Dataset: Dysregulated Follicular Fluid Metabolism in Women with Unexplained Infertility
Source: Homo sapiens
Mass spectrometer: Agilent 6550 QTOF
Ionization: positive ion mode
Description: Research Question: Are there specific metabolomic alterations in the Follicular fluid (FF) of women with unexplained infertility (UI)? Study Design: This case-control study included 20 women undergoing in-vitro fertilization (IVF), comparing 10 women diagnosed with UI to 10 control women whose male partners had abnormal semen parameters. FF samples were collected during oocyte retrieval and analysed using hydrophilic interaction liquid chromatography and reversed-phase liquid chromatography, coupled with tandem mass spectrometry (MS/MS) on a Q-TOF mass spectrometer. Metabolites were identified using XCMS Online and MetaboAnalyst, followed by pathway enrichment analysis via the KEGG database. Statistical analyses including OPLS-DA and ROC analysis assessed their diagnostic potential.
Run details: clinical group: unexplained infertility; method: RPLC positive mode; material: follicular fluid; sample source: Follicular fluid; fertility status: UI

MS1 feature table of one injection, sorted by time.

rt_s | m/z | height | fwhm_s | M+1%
892 | 163.0376 | 2.1e3 | 21 | -
896 | 846.7484 | 8.8e3 | 258 | -
896 | 567.5689 | 7.2e3 | 270 | -
896 | 783.7208 | 4.6e3 | 249 | -
896 | 840.7844 | 3.8e3 | 233 | -
896 | 686.6188 | 3.3e3 | 252 | -
896 | 305.1555 | 3.0e3 | 244 | -
896 | 976.9191 | 2.7e3 | 188 | -
896 | 164.9285 | 2.5e3 | 167 | -
896 | 644.4971 | 2.5e3 | 164 | -
896 | 600.4651 | 2.5e3 | 228 | -
896 | 958.7975 | 1.9e3 | 59 | -
896 | 443.3321 | 1.9e3 | 58 | -
896 | 976.8114 | 1.8e3 | 58 | -
896 | 595.5980 | 1.8e3 | 29 | -
900 | 866.8092 | 1.3e4 | 241 | -
900 | 722.5176 | 4.1e3 | 257 | -
900 | 936.8867 | 4.1e3 | 266 | -
900 | 682.5935 | 2.2e3 | 228 | -
900 | 329.1556 | 2.2e3 | 137 | -
900 | 745.6345 | 2.1e3 | 58 | -
900 | 179.0710 | 2.0e3 | 36 | -
900 | 752.6706 | 2.0e3 | 30 | -
900 | 764.6701 | 1.9e3 | 166 | -
904 | 768.7020 | 1.1e4 | 252 | -
904 | 281.2933 | 5.3e3 | 278 | -
904 | 700.5679 | 5.1e3 | 257 | -
904 | 773.6572 | 2.3e3 | 106 | -
904 | 546.4320 | 2.3e3 | 92 | -
904 | 974.7964 | 1.9e3 | 71 | -
909 | 913.7922 | 2.8e3 | 226 | -
909 | 625.6372 | 2.8e3 | 209 | -
909 | 844.7316 | 2.2e3 | 92 | -
909 | 949.8938 | 2.0e3 | 105 | -
909 | 688.5131 | 2.0e3 | 33 | -
909 | 824.6851 | 1.9e3 | 49 | -
912 | 249.1834 | 9.0e3 | 266 | -
912 | 807.7207 | 3.8e3 | 252 | -
912 | 586.5366 | 3.1e3 | 113 | -
912 | 793.7052 | 2.9e3 | 238 | -
912 | 868.7486 | 2.6e3 | 219 | -
912 | 634.3767 | 2.6e3 | 241 | -
912 | 416.2177 | 1.8e3 | 25 | -
912 | 618.4194 | 1.8e3 | 30 | -
917 | 770.6444 | 6.1e3 | 257 | -
917 | 510.4335 | 3.3e3 | 250 | -
917 | 658.5868 | 3.0e3 | 239 | -
917 | 240.1794 | 2.3e3 | 106 | -
917 | 576.4666 | 1.9e3 | 33 | -
921 | 821.7366 | 7.5e3 | 252 | -
921 | 744.6209 | 4.4e3 | 67 | -
921 | 243.1730 | 2.5e3 | 244 | -
921 | 355.2814 | 2.3e3 | 144 | -
921 | 122.0960 | 2.1e3 | 45 | -
925 | 596.6034 | 7.9e3 | 243 | -
925 | 648.3914 | 3.9e3 | 257 | -
925 | 261.1300 | 3.8e3 | 257 | -
925 | 526.4290 | 2.7e3 | 225 | -
925 | 620.4324 | 2.4e3 | 126 | -
925 | 113.1316 | 2.2e3 | 151 | -
925 | 179.1054 | 1.9e3 | 34 | -
928 | 795.7210 | 6.2e3 | 252 | -
928 | 546.3955 | 3.9e3 | 271 | -
928 | 551.6273 | 2.0e3 | 25 | -
928 | 314.2287 | 1.8e3 | 29 | -
934 | 165.0896 | 3.2e3 | 253 | -
934 | 978.9343 | 2.3e3 | 184 | -
934 | 242.1277 | 2.3e3 | 93 | -
934 | 115.0536 | 2.2e3 | 116 | -
934 | 717.5321 | 1.9e3 | 77 | -
937 | 493.3164 | 2.3e3 | 183 | -
937 | 486.3742 | 2.0e3 | 114 | -
937 | 882.7584 | 2.0e3 | 50 | -
937 | 961.8926 | 2.0e3 | 67 | -
942 | 715.5870 | 3.2e3 | 233 | -
942 | 726.6536 | 2.8e3 | 73 | -
942 | 658.5145 | 2.5e3 | 233 | -
942 | 467.4085 | 2.1e3 | 55 | -
942 | 702.5255 | 2.1e3 | 47 | -
942 | 308.2055 | 1.9e3 | 54 | -
942 | 560.4087 | 1.8e3 | 72 | -
946 | 784.6602 | 9.1e3 | 257 | -
946 | 328.2290 | 5.7e3 | 255 | -
946 | 159.1560 | 3.9e3 | 276 | -
946 | 395.3598 | 2.2e3 | 105 | -
946 | 745.6235 | 2.1e3 | 39 | -
951 | 478.2985 | 3.2e3 | 262 | -
951 | 738.6553 | 2.9e3 | 238 | -
951 | 105.0691 | 2.2e3 | 124 | -
951 | 141.0304 | 2.1e3 | 131 | -
954 | 584.5942 | 4.7e3 | 249 | -
954 | 772.6578 | 4.1e3 | 98 | -
954 | 826.7694 | 4.1e3 | 246 | -
954 | 771.6468 | 3.5e3 | 244 | -
954 | 694.4897 | 2.5e3 | 201 | -
954 | 622.6138 | 1.8e3 | 25 | -
954 | 293.1673 | 1.7e3 | 31 | -
959 | 128.1055 | 4.1e3 | 261 | -
959 | 897.7702 | 2.1e3 | 47 | -
959 | 313.2707 | 2.0e3 | 80 | -
